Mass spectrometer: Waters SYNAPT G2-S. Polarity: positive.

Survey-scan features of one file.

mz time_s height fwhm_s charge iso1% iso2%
131.951 22 4.3e2 16 - - -
268.947 37 3.1e3 17 - - -
164.921 46 4.4e3 22 - - -
182.058 46 4.1e3 25 - - -
102.055 46 3.6e3 12 - - -
314.085 46 3.2e3 17 - - -
244.079 46 2.5e3 12 - - -
118.062 46 2.0e3 29 - - -
114.091 46 1.1e3 17 - - -
187.071 46 1.1e3 24 - - -
128.071 51 4.6e3 34 - - -
184.059 51 4.6e3 25 - - -
341.047 51 4.2e3 17 - - -
125.071 51 3.8e3 17 - - -
255.094 51 3.5e3 22 - - -
269.124 51 3.2e3 17 - - -
231.098 51 3.1e3 17 - - -
114.055 51 2.9e3 20 - - -
175.108 51 2.9e3 25 - - -
169.060 51 2.6e3 20 - - -
126.091 51 2.5e3 20 - - -
123.055 51 1.9e3 20 - - -
183.077 51 1.9e3 20 - - -
147.077 51 1.6e3 13 - - -
186.076 51 1.5e3 17 - - -
156.102 51 1.5e3 25 - - -
241.031 51 1.4e3 24 - - -
110.060 51 1.4e3 20 - - -
128.107 51 9.0e2 25 - - -
200.128 51 8.6e2 33 - - -
230.989 54 4.5e3 17 - - -
132.987 54 3.4e3 15 - - -
185.103 54 1.6e3 15 - - -
172.096 54 1.5e3 29 - - -
142.939 54 1.3e3 25 - - -
170.060 54 9.1e2 15 - - -
415.964 59 4.6e3 15 - - -
520.980 59 4.5e3 15 - - -
404.996 59 4.2e3 20 - - -
247.108 59 4.0e3 20 - - -
444.988 59 3.5e3 15 - - -
313.063 59 3.0e3 15 - - -
158.129 59 2.5e3 32 - - -
451.005 59 2.1e3 20 - - -
349.139 59 1.8e3 15 - - -
129.018 59 1.8e3 15 - - -
230.081 59 1.5e3 20 - - -
150.019 59 1.4e3 15 - - -
350.123 59 1.2e3 20 - - -
186.992 59 1.1e3 16 - - -
124.039 59 9.2e2 16 - - -
303.988 59 8.5e2 20 - - -
261.988 59 7.1e2 20 - - -
271.107 59 7.1e2 16 - - -
199.107 63 4.4e3 16 - - -
230.102 63 3.8e3 25 - - -
171.113 63 3.6e3 16 - - -
181.097 63 3.4e3 20 - - -
149.022 63 3.1e3 36 - - -
196.083 63 2.8e3 20 - - -
772.281 63 2.0e3 34 - - -
129.102 63 2.0e3 16 - - -
261.094 63 1.8e3 20 - - -
367.063 63 1.7e3 25 - - -
230.981 63 1.7e3 16 - - -
158.093 63 1.6e3 24 - - -
197.006 63 1.6e3 20 - - -
172.060 63 1.4e3 16 - - -
230.138 63 1.3e3 33 - - -
211.108 63 1.1e3 20 - - -
168.029 63 1.1e3 16 - - -
111.008 63 1.1e3 20 - - -
347.034 63 9.9e2 28 - - -
317.017 63 8.9e2 25 - - -
124.991 63 8.4e2 28 - - -
173.961 63 8.3e2 20 - - -
145.966 63 7.6e2 25 - - -
199.961 63 6.6e2 20 - - -
212.054 66 3.8e3 28 - - -
194.043 66 3.3e3 24 - - -
184.097 66 2.5e3 25 - - -
238.093 66 2.0e3 24 - - -
167.071 66 1.7e3 12 - - -
275.123 66 1.4e3 16 - - -
341.025 66 1.1e3 20 - - -
385.190 66 5.1e2 32 - - -
168.981 66 5.0e2 28 - - -
406.168 66 3.9e2 20 - - -
213.123 71 2.6e3 16 - - -
143.034 71 2.5e3 32 - - -
311.124 71 1.8e3 28 - - -
227.138 71 1.6e3 16 - - -
213.037 71 1.4e3 23 - - -
379.084 71 1.2e3 48 - - -
291.162 71 1.2e3 28 - - -
280.094 71 6.0e2 35 - - -
375.185 71 4.5e2 28 - - -
256.092 74 3.4e3 16 - - -
191.037 74 3.0e3 16 - - -
185.067 74 1.8e3 12 - - -
